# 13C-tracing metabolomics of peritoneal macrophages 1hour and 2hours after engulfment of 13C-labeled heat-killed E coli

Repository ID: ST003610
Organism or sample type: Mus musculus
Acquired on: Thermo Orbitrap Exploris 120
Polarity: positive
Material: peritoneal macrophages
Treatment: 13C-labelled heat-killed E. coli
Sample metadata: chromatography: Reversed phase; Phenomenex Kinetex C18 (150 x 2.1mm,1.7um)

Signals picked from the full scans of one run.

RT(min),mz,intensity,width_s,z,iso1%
0.03,98.512,5.6e6,1,-,-
0.03,89.507,3.5e6,7,-,-
0.03,90.526,2.1e6,3,-,-
0.03,98.512,5.6e6,3,-,-
0.03,84.081,1.6e6,4,-,-
0.05,110.020,1.4e6,3,-,-
0.05,98.512,5.2e6,4,-,-
0.06,99.512,1.4e6,2,-,-
0.07,81.521,9.7e5,5,-,-
0.07,99.512,1.5e6,1,-,-
0.08,99.512,1.5e6,1,-,-
0.09,99.512,1.6e6,1,-,-
0.12,89.507,2.5e6,1,-,-
0.12,98.512,4.0e6,1,-,-
0.12,90.526,2.0e6,3,-,-
0.13,111.020,1.4e6,6,-,-
0.13,98.512,3.9e6,4,-,-
0.15,99.512,2.2e6,1,-,-
0.16,99.512,2.2e6,1,1,0
0.17,90.526,1.9e6,1,-,-
0.17,89.507,2.3e6,2,-,-
0.17,99.512,2.2e6,1,-,-
0.19,89.507,2.1e6,2,-,-
0.20,84.081,1.6e6,2,-,-
0.21,111.020,1.4e6,2,-,-
0.21,99.512,2.3e6,6,-,-
0.24,111.020,1.4e6,3,-,-
0.26,90.526,2.1e6,1,-,-
0.26,98.512,3.8e6,5,-,-
0.26,110.020,9.9e5,9,-,-
0.27,99.512,2.1e6,1,-,-
0.27,84.081,1.6e6,9,-,-
0.29,98.512,3.8e6,4,1,0
0.31,99.512,2.2e6,6,-,-
0.34,89.507,2.1e6,1,-,-
0.37,98.512,3.7e6,2,-,-
0.37,111.020,1.3e6,4,-,-
0.38,98.512,3.6e6,2,1,1
0.38,99.512,2.1e6,1,-,-
0.38,84.081,1.5e6,2,-,-
0.39,89.507,2.0e6,2,-,-
0.39,90.526,1.9e6,2,-,-
0.39,84.081,1.5e6,1,-,-
0.40,90.526,2.1e6,2,-,-
0.41,99.512,1.9e6,2,-,-
0.41,84.081,1.6e6,2,-,-
0.43,90.526,1.9e6,1,-,-
0.43,111.021,1.2e6,2,-,-
0.45,98.512,3.7e6,2,-,-
0.45,90.526,2.0e6,2,-,-
0.46,98.512,3.7e6,1,-,-
0.46,90.526,2.0e6,1,-,-
0.47,89.507,2.1e6,2,-,-
0.47,99.512,2.0e6,2,-,-
0.50,90.526,1.9e6,2,-,-
0.50,111.020,1.2e6,2,-,-
0.50,158.961,2.4e6,25,-,-
0.52,84.081,1.6e6,2,-,-
0.53,98.512,3.5e6,4,-,-
0.53,99.512,1.9e6,3,-,-
0.53,90.526,5.0e6,2,-,-
0.53,82.537,2.1e6,4,-,-
0.53,89.507,2.1e6,2,-,-
0.54,82.537,1.1e7,1,-,-
0.54,83.536,1.6e6,1,-,-
0.55,90.526,2.9e7,1,1,0
0.55,81.521,1.7e7,2,-,-
0.55,79.018,8.8e6,1,-,-
0.55,70.013,8.7e6,1,-,-
0.55,102.034,6.5e6,2,-,-
0.55,125.986,5.2e6,2,1,3
0.55,167.013,2.3e6,1,1,5
0.55,82.537,1.6e7,1,-,-
0.55,94.045,4.5e6,2,1,1
0.55,151.035,2.4e6,2,1,6
0.55,83.038,2.2e6,1,-,-
0.55,91.028,2.0e6,2,-,-
0.55,143.997,1.6e6,2,1,3
0.55,71.029,1.2e6,2,-,-
0.55,88.023,1.1e6,2,-,-
0.55,128.019,1.0e6,2,1,12
0.56,90.526,3.1e7,1,1,0
0.56,82.537,1.4e7,1,-,-
0.56,73.532,4.9e6,2,-,-
0.56,99.531,3.4e6,2,-,-
0.56,70.013,6.9e6,1,-,-
0.56,158.961,2.4e6,2,-,-
0.56,204.134,1.1e6,1,1,8
0.57,82.537,1.3e7,1,-,-
0.57,84.081,2.2e6,2,-,-
0.57,136.146,1.9e6,2,-,-
0.57,130.086,1.1e6,1,-,-
0.57,147.113,6.2e6,1,1,7
0.57,133.097,2.3e6,1,1,4
0.57,153.133,2.0e6,1,-,-
0.57,156.077,1.3e6,2,1,7
0.58,288.922,1.2e6,1,-,-
0.58,175.119,3.7e6,3,1,7
0.58,189.160,1.0e6,2,1,6
0.59,226.951,4.8e7,2,1,3
0.59,90.977,1.7e7,1,1,1
0.59,158.964,1.2e7,2,-,-
0.59,430.914,1.2e7,1,1,6
0.59,362.926,1.1e7,1,1,5
0.59,498.901,8.2e6,1,1,8
0.59,242.925,8.1e6,1,1,3
0.59,566.889,7.2e6,1,1,8
0.59,634.876,7.1e6,1,1,9
0.59,702.864,6.6e6,1,1,9
0.59,770.851,4.8e6,1,1,13
0.59,294.939,4.4e6,2,1,4
0.59,838.839,3.5e6,1,1,14
0.59,446.888,3.2e6,1,1,6
0.59,378.900,3.1e6,1,1,5
0.59,906.826,2.1e6,1,1,15
0.59,514.875,2.0e6,1,1,10
0.59,650.850,2.0e6,1,1,12
0.59,668.870,1.9e6,1,-,-
0.59,718.838,1.7e6,1,1,14
0.59,582.863,1.7e6,1,1,10
0.59,786.825,1.5e6,1,1,13
0.59,310.913,1.5e6,1,-,-
0.59,736.858,1.5e6,1,-,-
0.59,744.845,1.5e6,1,1,15
0.59,710.851,1.4e6,1,-,-
0.59,778.838,1.3e6,1,1,17
0.59,804.845,1.3e6,1,-,-
0.59,812.832,1.1e6,1,1,19
0.59,676.857,1.1e6,1,-,-
0.59,854.813,1.1e6,1,1,20
0.59,174.938,9.7e5,1,-,-
0.60,283.070,4.2e6,1,1,8
0.60,351.057,1.7e6,1,-,-
0.60,419.045,1.4e6,1,-,-
0.60,487.032,1.0e6,1,-,-
0.60,239.106,1.8e7,1,1,8
0.60,261.088,9.2e6,1,1,9
0.60,104.107,5.7e6,2,1,4
0.60,216.923,1.0e6,1,-,-
0.61,280.092,4.7e6,1,-,-
0.61,147.076,3.3e6,1,1,6
0.61,169.058,1.5e6,1,1,5
0.61,134.045,1.2e6,1,1,12
0.61,191.040,1.2e6,1,-,-
0.61,296.066,1.0e6,1,-,-
0.61,106.050,9.8e5,1,-,-
0.61,169.986,2.2e6,1,-,-
0.61,148.004,1.6e6,1,-,-
0.61,258.110,1.5e6,1,1,8
0.61,90.055,1.2e6,1,-,-
0.61,203.150,1.1e6,1,1,9
0.61,184.073,9.9e5,1,-,-
0.61,120.066,9.8e5,2,-,-
0.62,162.112,1.8e7,1,1,8
0.62,164.930,2.8e6,2,-,-
0.62,148.060,2.3e6,2,1,14
0.62,142.948,2.0e6,2,-,-
0.62,118.086,1.1e6,1,-,-
0.62,126.022,1.1e6,1,-,-
0.62,80.948,1.3e6,2,-,-
0.62,132.077,6.2e6,2,1,5
0.62,118.086,4.7e6,1,1,4
0.62,203.053,1.7e6,1,1,6
0.63,116.071,2.0e6,1,-,-
0.63,122.027,1.2e6,1,-,-
0.65,364.065,9.9e5,1,1,9
0.66,160.133,1.5e6,1,-,-
0.66,204.123,6.7e6,1,1,11
0.66,308.091,4.3e6,1,1,11
0.66,147.594,1.1e6,1,-,-
0.66,182.081,1.3e6,1,1,10
0.68,132.102,2.9e6,1,-,-
0.69,98.984,3.1e6,1,-,-
0.69,132.077,1.2e6,2,-,-
0.70,98.984,3.2e6,1,-,-
0.71,132.102,5.4e6,2,1,7
0.71,118.086,1.7e6,2,-,-
0.71,90.526,1.3e6,4,-,-
0.71,315.080,5.6e6,3,1,11
0.71,346.009,1.9e6,9,-,-
0.71,98.512,1.3e6,2,-,-
0.72,293.098,6.1e6,6,1,11
0.73,132.102,4.6e6,4,-,-
0.73,123.055,1.3e6,5,1,7
0.74,150.058,1.8e6,5,1,5
0.75,90.526,2.3e6,3,-,-
0.75,99.512,1.5e6,4,-,-
0.75,111.020,1.1e6,4,-,-
0.76,89.507,1.4e6,2,-,-
0.77,172.977,1.7e6,5,-,-
0.77,81.521,9.8e5,8,-,-
0.77,90.526,2.2e6,2,-,-
0.78,98.512,2.6e6,1,-,-
0.80,132.102,2.2e6,2,-,-
0.81,111.020,9.9e5,1,-,-
0.82,98.512,2.8e6,2,-,-
0.82,172.977,1.8e6,9,1,4
0.82,99.512,1.4e6,1,-,-
0.82,89.507,1.5e6,4,-,-
0.84,132.102,3.2e6,1,-,-
0.84,111.020,1.0e6,3,-,-
0.84,98.512,2.7e6,2,-,-
0.84,99.512,1.5e6,2,-,-
0.84,89.507,1.5e6,1,-,-
0.87,132.102,5.6e6,1,1,7
0.88,84.081,1.2e6,3,-,-
0.88,132.102,5.9e6,4,1,7
0.89,90.526,2.0e6,1,-,-
0.90,89.507,1.7e6,2,-,-
0.91,98.512,3.0e6,2,-,-
0.92,132.102,5.3e6,1,-,-
0.93,89.507,1.8e6,2,-,-
0.93,84.081,1.5e6,3,-,-
0.95,98.512,3.3e6,1,-,-
0.95,132.102,5.7e6,1,1,0
0.95,84.081,1.5e6,4,-,-
0.96,132.102,5.6e6,3,1,0
0.96,98.512,3.1e6,1,-,-
0.96,90.526,2.0e6,1,-,-
0.98,90.526,2.1e6,2,-,-
0.98,89.507,1.9e6,4,-,-
1.01,84.081,1.3e6,1,-,-
1.01,99.512,1.3e6,2,-,-
1.01,110.020,9.7e5,2,-,-
1.01,89.507,1.9e6,3,-,-
1.01,111.020,1.0e6,10,-,-
1.03,90.526,2.1e6,5,-,-
1.03,98.512,3.3e6,4,-,-
1.05,89.507,1.8e6,1,-,-
1.07,90.526,2.1e6,1,-,-
1.07,89.507,1.9e6,2,-,-
1.07,90.526,2.1e6,2,-,-
1.08,89.507,1.9e6,1,-,-
1.09,99.512,1.4e6,3,-,-
1.10,89.507,2.0e6,1,-,-
1.10,110.020,1.0e6,1,-,-
1.10,90.526,2.0e6,2,-,-
1.11,90.526,2.1e6,2,-,-
1.12,89.507,1.9e6,3,-,-
1.12,84.081,1.7e6,8,1,4
1.14,84.081,1.5e6,2,-,-
1.15,84.081,1.6e6,5,-,-
1.16,89.507,1.8e6,1,-,-
1.20,99.512,1.2e6,1,-,-
1.21,89.507,1.9e6,5,-,-
1.22,98.512,3.4e6,3,-,-
1.25,98.512,3.2e6,1,-,-
1.26,99.512,1.2e6,2,-,-
1.27,90.526,2.0e6,2,-,-
1.27,84.081,1.3e6,1,-,-
1.27,89.507,1.9e6,2,-,-
1.27,99.512,1.3e6,2,-,-
1.28,84.081,1.4e6,5,-,-
1.28,90.526,2.0e6,1,-,-
1.29,89.507,1.8e6,2,-,-
1.29,90.526,2.1e6,1,-,-
1.29,89.507,2.0e6,2,-,-
1.30,158.961,2.0e6,47,-,-
1.32,90.526,2.1e6,2,-,-
1.33,99.512,1.2e6,2,-,-
1.33,166.086,2.3e6,18,1,10
1.34,90.526,2.0e6,1,-,-
1.34,90.526,2.1e6,2,-,-
1.37,90.526,2.1e6,1,-,-
1.37,89.507,1.9e6,2,-,-
1.37,84.081,1.5e6,5,-,-
1.37,99.512,1.3e6,5,-,-
1.38,98.512,3.3e6,5,-,-
1.38,90.526,2.1e6,5,-,-
1.39,84.081,1.4e6,3,-,-
1.41,89.507,1.8e6,2,-,-
1.43,89.507,1.9e6,8,-,-
1.43,84.081,1.5e6,2,-,-
1.44,98.512,3.2e6,1,-,-
1.48,99.512,1.1e6,2,-,-
1.48,84.081,1.4e6,2,-,-
1.49,99.512,1.1e6,2,-,-
1.49,90.526,1.9e6,4,-,-
1.52,89.507,1.7e6,1,-,-
1.52,84.081,1.4e6,2,-,-
1.52,89.507,1.7e6,6,-,-
1.54,84.081,1.3e6,2,-,-
1.56,99.512,1.1e6,4,-,-
1.58,98.512,2.8e6,1,-,-
1.60,84.081,1.2e6,2,-,-
1.62,84.081,1.3e6,3,-,-
1.62,99.512,1.1e6,2,-,-
1.63,84.081,1.3e6,1,-,-
1.65,90.526,1.6e6,2,-,-
1.67,110.020,1.0e6,4,-,-
1.68,98.512,2.9e6,1,-,-
1.68,533.864,1.1e6,1,-,-
1.69,770.567,1.3e6,1,3,112
1.69,771.068,1.0e6,1,-,-
1.69,661.059,9.8e5,1,-,-
1.70,660.773,1.7e6,1,-,-
1.70,770.734,1.6e6,1,-,-
1.70,660.916,1.5e6,1,-,-
1.70,660.630,1.3e6,1,-,-
1.72,205.097,1.5e6,1,1,11
1.72,188.071,1.1e6,1,-,-
1.72,294.861,1.0e6,1,3,54
1.72,508.025,1.4e6,1,-,-
1.72,517.527,1.3e6,1,-,-
1.72,517.277,1.2e6,1,2,73
1.72,231.170,1.1e6,1,-,-
1.73,98.512,3.7e6,4,-,-
1.73,89.507,2.0e6,2,-,-
1.73,110.020,1.6e6,4,-,-
1.73,111.020,1.3e6,6,-,-
1.73,507.775,1.2e6,1,2,83
1.73,300.199,1.1e6,1,2,37
1.75,808.997,1.0e6,1,1,6
1.75,808.797,9.9e5,1,1,13
1.79,90.526,1.4e6,5,-,-
1.80,98.512,5.6e6,4,-,-
1.80,84.081,2.0e6,6,-,-
1.80,213.142,3.5e6,2,1,10
1.80,202.078,1.7e6,5,-,-
1.80,102.034,1.5e6,8,-,-
1.81,113.964,1.3e6,9,-,-
1.83,353.117,1.2e6,2,1,17
1.84,110.020,6.3e6,4,-,-
1.84,89.507,3.0e6,5,-,-
1.84,111.020,5.2e6,4,-,-
1.84,115.076,1.1e6,2,1,8
1.86,98.512,4.8e6,3,-,-
1.86,154.990,1.4e6,11,-,-
1.86,182.985,1.1e6,12,-,-
1.87,110.020,6.8e6,1,1,1
1.87,111.020,6.5e6,2,-,-
1.88,111.020,7.3e6,3,-,-
1.88,89.507,2.8e6,6,-,-
1.89,109.101,1.9e6,2,1,8
1.89,185.115,1.1e6,2,1,7
1.89,99.512,1.6e6,14,-,-
1.90,112.018,2.8e6,1,-,-
1.90,110.020,6.5e6,7,-,-
1.93,111.020,7.4e6,4,-,-
1.93,112.018,3.0e6,5,-,-
1.94,274.274,2.7e6,2,1,18
1.95,387.274,1.3e6,2,1,22
1.95,428.270,1.5e6,2,-,-
1.98,111.020,6.2e6,2,1,1
1.99,112.018,2.4e6,1,-,-
1.99,246.152,2.0e6,2,1,12
2.00,295.227,2.1e6,2,1,19
2.00,353.230,5.8e6,2,1,19
2.00,331.248,4.5e6,2,1,20
2.00,313.237,1.0e6,2,1,20
2.01,427.267,9.7e6,2,1,24
2.01,405.285,1.6e6,2,1,20
2.03,300.290,3.0e6,2,1,19
2.03,372.311,1.2e6,2,1,25
2.04,213.146,1.2e6,2,1,11
2.05,85.076,1.4e6,1,-,-
2.05,284.295,1.1e6,2,1,24
2.05,502.293,1.0e6,2,1,31
2.06,163.112,1.1e6,2,1,11
2.06,304.300,1.0e6,2,1,22
2.06,279.093,1.4e6,2,1,19
2.07,353.230,8.4e6,2,1,20
2.07,331.248,4.2e6,2,1,19
2.07,295.227,1.6e6,2,1,19
2.07,85.076,1.6e6,4,1,3
2.07,83.061,1.1e6,5,-,-
2.07,313.237,1.1e6,2,1,20
2.07,704.579,3.0e6,21,-,-
2.10,158.154,1.4e7,2,1,10
2.11,703.575,6.7e6,21,-,-
2.11,343.286,3.0e6,20,2,44
2.12,415.212,3.1e7,2,1,26
2.12,437.194,2.2e7,3,1,26
2.12,432.238,2.0e7,2,1,26
2.12,460.270,1.6e7,3,1,29
2.12,400.342,7.9e6,2,1,25
2.12,851.398,4.9e6,1,1,48
2.12,846.443,2.8e6,1,1,52
2.12,453.168,2.0e6,3,1,28
2.12,416.396,1.2e6,2,1,6
2.12,483.249,1.0e6,2,1,26
2.14,426.358,3.7e6,2,1,24
2.14,461.327,1.0e6,2,2,45
2.15,408.293,2.5e6,2,1,28
2.15,439.314,1.1e6,2,2,45
2.16,179.107,1.5e6,2,1,12
2.16,772.542,1.3e6,2,1,44
2.16,85.076,4.5e6,1,-,-
2.16,124.087,2.8e6,1,-,-
2.16,728.516,1.9e6,2,1,39
2.16,87.092,1.7e6,1,-,-
2.16,128.118,1.6e6,2,-,-
2.16,99.056,1.5e6,1,-,-
2.16,101.071,1.2e6,1,-,-
2.16,502.293,1.1e6,2,1,26
2.17,684.490,2.6e6,2,1,43
2.17,640.464,2.9e6,2,1,36
2.17,689.445,9.8e5,2,1,33
2.18,596.437,3.0e6,2,1,31
2.18,601.393,1.5e6,2,1,29
